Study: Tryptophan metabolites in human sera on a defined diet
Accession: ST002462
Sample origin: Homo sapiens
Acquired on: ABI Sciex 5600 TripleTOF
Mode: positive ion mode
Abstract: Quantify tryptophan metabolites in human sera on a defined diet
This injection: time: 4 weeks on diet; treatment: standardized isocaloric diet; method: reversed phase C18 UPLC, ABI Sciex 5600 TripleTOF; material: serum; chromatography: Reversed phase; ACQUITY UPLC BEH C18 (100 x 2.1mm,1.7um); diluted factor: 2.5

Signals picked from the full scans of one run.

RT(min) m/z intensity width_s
18.98 496.399 1.2e2 12
18.98 476.438 1.2e2 16
18.98 407.405 1.0e2 14
18.98 103.964 7.5e1 32
18.98 181.106 6.6e1 23
19.01 397.419 3.2e2 9
19.01 438.419 2.0e2 11
19.01 441.413 2.0e2 16
19.01 443.389 1.9e2 11
19.01 301.178 1.8e2 32
19.01 371.149 1.8e2 14
19.01 450.426 1.5e2 28
19.01 279.301 1.5e2 23
19.01 361.356 1.1e2 11
19.01 323.183 9.3e1 25
19.01 281.175 7.7e1 25
19.01 402.358 7.2e1 23
19.05 379.292 8.0e2 23
19.05 437.412 4.1e2 18
19.05 380.293 3.2e2 32
19.05 256.293 3.1e2 37
19.05 308.332 3.0e2 11
19.05 314.286 2.1e2 28
19.05 377.789 2.0e2 25
19.05 353.346 1.6e2 11
19.05 255.226 1.6e2 23
19.05 391.408 1.5e2 14
19.05 368.361 1.3e2 9
19.05 355.157 1.2e2 16
19.05 275.194 1.1e2 23
19.09 226.206 1.1e3 14
19.09 262.284 7.9e2 23
19.09 296.330 7.8e2 11
19.09 250.207 7.4e2 67
19.09 362.315 5.6e2 18
19.09 221.200 4.8e2 9
19.09 209.178 4.2e2 9
19.09 445.381 3.8e2 23
19.09 266.204 3.1e2 16
19.09 424.335 2.8e2 16
19.09 341.236 2.8e2 23
19.09 362.348 2.8e2 14
19.09 244.219 2.6e2 11
19.09 431.441 2.6e2 11
19.09 208.192 2.6e2 9
19.09 191.164 2.3e2 11
19.09 173.151 2.0e2 7
19.09 406.344 2.0e2 14
19.09 198.207 1.7e2 11
19.09 398.814 1.6e2 25
19.09 353.238 8.0e1 9
19.13 312.186 8.7e1 11
19.28 173.097 3.1e2 115
19.28 144.011 2.1e2 21
19.28 125.998 2.0e2 30
19.28 138.989 1.5e2 28
19.28 214.941 1.4e2 11
19.28 174.098 1.2e2 14
19.28 178.143 7.6e1 18
19.28 251.153 7.1e1 21
19.28 138.141 6.7e1 21
19.28 191.046 6.5e1 14
19.40 234.117 1.1e2 16
19.44 335.166 9.0e2 11
19.44 217.129 8.9e2 9
19.44 205.108 7.2e2 11
19.44 195.140 5.1e2 11
19.44 327.119 5.1e2 14
19.44 464.341 4.5e2 11
19.44 182.003 4.5e2 9
19.44 161.028 4.0e2 11
19.44 353.354 3.7e2 14
19.44 138.980 3.3e2 18
19.44 140.081 2.9e2 9
19.44 144.999 2.7e2 14
19.44 99.957 2.6e2 11
19.44 275.918 2.4e2 16
19.44 137.977 2.3e2 11
19.44 235.197 2.3e2 11
19.44 86.067 2.1e2 14
19.44 123.091 1.9e2 11
19.44 100.085 1.8e2 14
19.44 108.971 1.8e2 28
19.44 91.512 1.8e2 11
19.44 301.177 1.7e2 14
19.44 367.347 1.6e2 9
19.44 95.961 1.6e2 7
19.44 157.099 1.2e2 9
19.44 135.056 1.1e2 16
19.44 81.059 8.8e1 9
19.44 130.098 8.4e1 25
19.44 273.200 8.1e1 16
19.47 132.016 3.7e2 34
19.51 247.922 1.7e2 18
19.51 200.096 1.6e2 25
19.51 111.977 1.3e2 30
19.51 187.081 1.1e2 37
19.51 170.110 1.0e2 14
19.51 201.097 9.9e1 14
19.51 201.908 6.6e1 34
19.55 87.949 9.8e1 21
19.55 253.208 7.4e1 14
19.67 192.966 4.8e2 16
19.70 143.051 9.8e1 23
19.70 248.960 6.6e1 25
